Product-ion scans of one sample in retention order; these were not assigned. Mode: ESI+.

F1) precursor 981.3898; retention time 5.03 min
peak_mz:
183.1486 198.1238 211.1436 226.1177 268.1636 323.1723 327.1654 354.1798 436.2574 453.2440
I(rel):
0.740 0.231 0.662 1.000 0.239 0.246 0.223 0.265 0.265 0.286

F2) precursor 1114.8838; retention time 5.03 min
peak_mz:
136.0767 169.0960 183.1478 198.1225 211.1438 226.1185 245.1287 323.1667 339.2040 366.1384
I(rel):
0.254 0.216 0.576 0.236 0.609 1.000 0.305 0.302 0.203 0.280

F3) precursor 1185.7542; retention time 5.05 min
peak_mz:
115.0857 129.0996 183.1496 211.1427 217.1391 226.1195 268.1671 323.1714 436.2553 624.3704
I(rel):
0.313 0.241 0.237 0.324 0.249 1.000 0.265 0.216 0.434 0.262

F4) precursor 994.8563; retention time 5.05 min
peak_mz:
136.0730 183.1484 198.1234 211.1448 226.1179 323.1713 340.1628 410.2420 436.2531 453.2415
I(rel):
0.144 0.385 0.203 0.338 1.000 0.185 0.179 0.156 0.197 0.193

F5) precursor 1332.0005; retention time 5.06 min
peak_mz:
183.1471 198.1252 211.1469 226.1200 268.1654 339.2019 345.1777 436.2558 566.3349 1059.6116
I(rel):
0.198 0.226 0.263 1.000 0.206 0.228 0.274 0.623 0.207 0.185

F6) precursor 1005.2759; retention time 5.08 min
peak_mz:
183.1483 198.1228 211.1418 217.1341 226.1187 323.1708 327.1635 354.1772 436.2517 511.2870
I(rel):
0.460 0.175 0.366 0.164 1.000 0.264 0.170 0.231 0.193 0.199

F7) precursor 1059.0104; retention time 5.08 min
peak_mz:
136.0746 169.1342 183.1504 198.1231 211.1425 226.1170 268.1650 436.2548 453.2422 624.3670
I(rel):
0.211 0.247 0.555 0.202 0.513 1.000 0.241 0.249 0.264 0.296

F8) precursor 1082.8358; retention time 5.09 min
peak_mz:
183.1487 203.1204 211.1449 226.1181 282.1797 323.1712 436.2538 453.2410 507.2208 624.3666
I(rel):
0.594 0.387 0.578 1.000 0.245 0.219 0.267 0.233 0.204 0.211

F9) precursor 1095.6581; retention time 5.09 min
peak_mz:
169.1328 183.1505 197.1313 211.1457 226.1185 323.1734 436.2536 470.2393 511.2866 566.3274
I(rel):
0.252 0.522 0.249 0.444 1.000 0.363 0.263 0.225 0.228 0.223

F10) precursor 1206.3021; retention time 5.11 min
peak_mz:
183.1480 203.1186 211.1472 226.1202 323.1682 327.1649 354.1785 436.2534 470.2437 1059.6244
I(rel):
0.255 0.224 0.377 1.000 0.295 0.239 0.291 0.597 0.212 0.267

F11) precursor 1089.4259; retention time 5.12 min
peak_mz:
115.0879 183.1490 198.1245 211.1425 217.1330 226.1189 354.1772 436.2525 598.3013 1059.6123
I(rel):
0.243 0.612 0.353 0.483 0.289 1.000 0.249 0.266 0.230 0.231

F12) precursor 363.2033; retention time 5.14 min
peak_mz:
183.0698 201.0781 219.0912 220.0927 237.1003 238.1052 255.1111
I(rel):
0.072 0.114 0.286 0.070 1.000 0.087 0.181

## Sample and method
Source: Homo sapiens
Instrument: maXis
Clinical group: healthy
Method: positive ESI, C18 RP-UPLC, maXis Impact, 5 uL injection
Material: breast milk
Extract: methanol-water (4:1)
MassIVE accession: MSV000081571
